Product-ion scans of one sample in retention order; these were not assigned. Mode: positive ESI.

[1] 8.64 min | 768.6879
{"peaks": {"88.112": 10, "184.068": 1, "184.080": 1, "282.276": 14, "313.273": 1, "369.351": 3, "389.306": 12, "467.374": 1, "490.393": 1, "495.390": 1, "579.510": 1, "579.539": 7, "627.523": 8, "627.554": 2, "646.882": 1, "650.572": 1, "667.241": 1, "686.448": 4, "731.424": 1, "733.643": 1, "750.549": 2, "751.512": 1, "751.532": 2, "768.682": 100}}

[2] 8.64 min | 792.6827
{"peaks": {"88.112": 10, "184.071": 1, "308.282": 1, "310.310": 22, "311.314": 1, "369.357": 1, "385.274": 16, "491.362": 2, "493.380": 5, "495.416": 1, "519.418": 2, "577.524": 2, "603.528": 2, "607.565": 4, "641.545": 3, "690.491": 1, "757.638": 1, "774.535": 4, "774.597": 1, "775.622": 2, "792.678": 100}}

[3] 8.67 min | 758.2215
{"peaks": {"147.065": 1, "184.073": 14, "207.032": 1, "221.084": 2, "281.050": 11, "295.104": 1, "326.965": 1, "341.017": 5, "355.069": 4, "415.035": 4, "429.088": 6, "503.107": 9, "741.196": 1, "758.221": 100}}

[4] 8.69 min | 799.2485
{"peaks": {"59.063": 7, "113.131": 3, "149.021": 16, "150.022": 3, "167.029": 5, "184.073": 11, "279.156": 3, "280.165": 5, "391.285": 54, "392.289": 56, "409.313": 4, "521.497": 7, "737.136": 3, "737.414": 3, "737.440": 5, "737.468": 7, "739.107": 3, "739.188": 3, "739.536": 3, "781.542": 3, "782.557": 3, "782.613": 3, "799.245": 100}}

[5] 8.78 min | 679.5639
{"peaks": {"147.113": 4, "161.137": 3, "229.193": 4, "293.210": 17, "311.226": 11, "339.288": 3, "369.353": 76, "581.531": 8, "581.549": 4, "619.168": 7, "619.180": 5, "679.555": 100}}

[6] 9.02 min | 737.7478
{"peaks": {"59.063": 1, "88.113": 20, "264.266": 1, "431.278": 1, "432.280": 2, "579.531": 7, "614.616": 1, "619.490": 1, "632.633": 13, "650.640": 5, "684.586": 1, "702.579": 7, "720.521": 3, "720.574": 1, "720.600": 2, "737.747": 100}}

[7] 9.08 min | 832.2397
{"peaks": {"184.073": 1, "207.030": 1, "221.083": 3, "266.999": 1, "281.052": 6, "341.021": 2, "355.068": 20, "415.037": 2, "429.090": 3, "503.106": 3, "577.129": 2, "649.519": 3, "773.509": 4, "832.243": 100}}

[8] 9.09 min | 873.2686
{"peaks": {"59.062": 5, "184.072": 3, "771.246": 1, "786.601": 22, "813.443": 1, "832.551": 2, "873.266": 100}}

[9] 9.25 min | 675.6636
{"peaks": {"360.352": 29, "640.627": 100, "658.639": 4, "675.665": 13}}

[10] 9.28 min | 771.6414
{"peaks": {"59.062": 13, "114.091": 14, "219.172": 9, "220.178": 5, "264.268": 7, "352.217": 48, "360.349": 11, "431.288": 40, "491.310": 6, "535.533": 7, "552.537": 5, "553.531": 14, "610.872": 6, "611.877": 30, "612.891": 8, "640.626": 49, "706.458": 25, "709.564": 6, "711.563": 100, "712.578": 6, "713.582": 7, "736.527": 8, "753.576": 26, "754.521": 10}}

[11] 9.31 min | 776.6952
{"peaks": {"88.113": 9, "119.027": 6, "360.351": 12, "640.628": 100, "675.663": 27, "716.585": 5, "759.718": 10}}

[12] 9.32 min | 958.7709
{"peaks": {"301.141": 28, "680.620": 100, "958.774": 30}}

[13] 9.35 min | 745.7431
{"peaks": {"59.063": 7, "88.077": 7, "88.112": 42, "311.307": 2, "370.351": 6, "431.303": 2, "680.624": 3, "685.589": 3, "685.624": 6, "687.567": 3, "743.260": 3, "745.736": 100}}

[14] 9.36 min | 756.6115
{"peaks": {"337.240": 12, "355.253": 1, "397.287": 1, "696.584": 24, "754.165": 1, "756.607": 100}}

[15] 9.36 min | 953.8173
{"peaks": {"149.022": 6, "205.086": 7, "279.158": 27, "360.349": 6, "640.626": 100, "675.662": 27}}

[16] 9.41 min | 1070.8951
{"peaks": {"413.267": 76, "663.454": 8, "680.480": 5, "680.622": 100, "761.553": 8, "793.070": 6}}

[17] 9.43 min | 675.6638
{"peaks": {"360.351": 14, "616.174": 5, "640.628": 100, "675.665": 14}}

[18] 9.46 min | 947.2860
{"peaks": {"59.064": 3, "503.356": 1, "649.464": 1, "669.555": 1, "680.620": 1, "709.543": 2, "805.572": 2, "805.613": 1, "822.522": 1, "827.553": 1, "843.367": 1, "880.487": 1, "887.485": 1, "887.519": 1, "887.586": 3, "887.630": 2, "911.652": 2, "911.801": 1, "930.645": 1, "938.575": 1, "944.232": 1, "947.285": 100}}

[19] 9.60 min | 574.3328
{"peaks": {"149.022": 40, "205.085": 37, "279.159": 100, "296.184": 4, "574.336": 6}}

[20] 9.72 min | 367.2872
{"peaks": {"88.112": 100, "89.115": 35}}

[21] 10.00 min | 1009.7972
{"peaks": {"59.063": 3, "924.705": 2, "927.703": 1, "927.747": 1, "949.724": 12, "951.731": 9, "965.695": 1, "1009.795": 100}}

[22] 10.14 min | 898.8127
{"peaks": {"261.219": 4, "574.491": 4, "575.498": 6, "576.505": 7, "577.508": 6, "597.484": 11, "598.490": 38, "599.497": 61, "600.506": 68, "601.511": 92, "602.521": 51, "603.524": 56, "624.507": 5, "625.511": 6, "627.528": 7, "863.734": 13, "881.751": 100}}

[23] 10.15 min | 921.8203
{"peaks": {"293.225": 8, "294.229": 5, "311.237": 16, "312.241": 10, "313.273": 9, "314.277": 5, "337.274": 6, "574.482": 5, "575.500": 86, "576.503": 100, "599.501": 6, "600.507": 11, "622.491": 7, "623.501": 25, "624.505": 45, "647.502": 30, "648.505": 56, "650.520": 7, "886.732": 7, "904.744": 66, "918.830": 10}}

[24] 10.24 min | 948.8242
{"peaks": {"313.252": 7, "337.272": 5, "339.288": 9, "340.293": 5, "599.502": 37, "601.517": 64, "602.521": 21, "603.525": 19, "625.516": 24, "626.521": 33, "627.524": 40, "648.506": 7, "649.516": 58, "651.533": 84, "653.548": 5, "913.758": 9, "931.773": 100, "945.765": 7}}

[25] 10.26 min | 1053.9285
{"peaks": {"184.072": 9, "281.047": 1, "325.209": 1, "355.066": 1, "429.092": 1, "503.107": 1, "637.472": 1, "663.492": 4, "685.481": 3, "687.498": 4, "711.491": 1, "769.660": 3, "797.689": 1, "877.723": 2, "877.758": 1, "927.732": 1, "1050.582": 1, "1053.928": 100}}

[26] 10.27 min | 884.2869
{"peaks": {"264.267": 2, "287.236": 1, "337.269": 1, "561.488": 1, "563.500": 22, "575.501": 9, "578.812": 2, "579.820": 23, "580.826": 20, "581.832": 9, "582.837": 1, "585.490": 5, "586.591": 4, "587.507": 6, "589.512": 5, "589.538": 2, "597.487": 4, "599.500": 4, "601.505": 1, "603.532": 2, "611.499": 5, "611.878": 12, "612.882": 10, "613.889": 4, "614.896": 1, "625.514": 3, "849.723": 1, "866.828": 23, "867.748": 10, "884.282": 100}}

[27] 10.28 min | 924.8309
{"peaks": {"203.178": 4, "269.224": 5, "287.235": 9, "288.239": 7, "337.273": 6, "338.276": 5, "339.288": 10, "340.292": 10, "429.371": 7, "575.501": 8, "576.504": 21, "577.507": 22, "578.516": 8, "579.528": 6, "600.507": 4, "601.516": 36, "602.521": 91, "603.525": 100, "604.537": 37, "605.538": 39, "623.499": 13, "624.506": 40, "625.510": 53, "626.521": 26, "627.524": 34, "650.517": 10, "651.521": 12, "889.754": 8, "907.764": 95, "921.837": 8}}

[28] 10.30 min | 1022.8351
{"peaks": {"88.112": 5, "118.086": 5, "367.324": 5, "649.519": 6, "677.551": 100, "679.581": 5, "695.499": 9, "877.715": 14, "878.714": 9, "878.740": 6, "903.754": 7, "904.736": 8, "904.765": 13, "920.661": 5, "928.742": 7, "954.739": 5, "954.771": 8, "962.720": 5, "1005.753": 4, "1005.778": 7, "1005.818": 7}}

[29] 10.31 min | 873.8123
{"peaks": {"261.220": 8, "262.224": 4, "263.236": 7, "313.273": 6, "573.486": 32, "574.489": 53, "575.500": 76, "576.503": 100, "577.516": 37, "578.519": 59, "599.500": 65, "600.504": 95, "601.517": 14, "602.519": 29, "838.734": 16, "856.744": 95, "870.983": 8}}

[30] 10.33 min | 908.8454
{"peaks": {"264.267": 16, "586.592": 12, "604.601": 100, "890.730": 8, "890.828": 37, "903.740": 6}}

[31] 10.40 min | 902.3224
{"peaks": {"578.519": 4, "579.524": 8, "580.529": 8, "581.527": 2, "596.858": 3, "597.862": 45, "598.869": 3, "602.516": 2, "603.525": 2, "613.891": 22, "614.895": 2, "627.525": 2, "628.529": 3, "884.763": 2, "885.774": 3, "902.325": 100}}

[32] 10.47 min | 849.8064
{"peaks": {"549.486": 9, "550.490": 17, "551.503": 27, "552.506": 48, "575.503": 51, "576.506": 100, "577.517": 9, "578.521": 18, "604.534": 5}}

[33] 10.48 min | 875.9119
{"peaks": {"263.236": 10, "264.240": 5, "265.252": 5, "313.273": 5, "339.288": 4, "575.500": 69, "576.504": 92, "577.514": 64, "578.518": 86, "601.516": 69, "602.519": 100, "603.535": 12, "604.533": 25, "840.753": 10, "858.761": 54, "872.993": 9}}

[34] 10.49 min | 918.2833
{"peaks": {"611.913": 6, "612.883": 34, "613.889": 100, "614.897": 33, "615.520": 6, "615.892": 27, "915.421": 5}}

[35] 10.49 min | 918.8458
{"peaks": {"612.885": 17, "613.889": 100, "614.893": 61, "615.901": 12}}

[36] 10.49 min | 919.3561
{"peaks": {"612.886": 13, "613.888": 59, "614.892": 79, "615.901": 20, "916.420": 3, "919.352": 100}}

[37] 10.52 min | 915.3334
{"peaks": {"609.867": 8, "610.872": 54, "611.878": 57, "612.884": 42, "613.891": 19, "614.894": 3, "915.331": 100}}

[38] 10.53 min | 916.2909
{"peaks": {"610.873": 18, "611.878": 100, "612.885": 95, "613.891": 53, "614.895": 8}}

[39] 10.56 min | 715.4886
{"peaks": {"147.117": 4, "161.132": 5, "369.351": 97, "370.354": 100, "698.595": 7}}

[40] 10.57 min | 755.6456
{"peaks": {"59.062": 21, "327.241": 2, "369.331": 3, "369.367": 4, "410.385": 3, "695.600": 3, "696.569": 19, "719.567": 15, "719.600": 6, "755.649": 100}}

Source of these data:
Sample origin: Mus musculus
Sample: time: 16 weeks of age; strain: C57BL/6; treatment: high-fat diet plus streptozotocin; material: plasma
Data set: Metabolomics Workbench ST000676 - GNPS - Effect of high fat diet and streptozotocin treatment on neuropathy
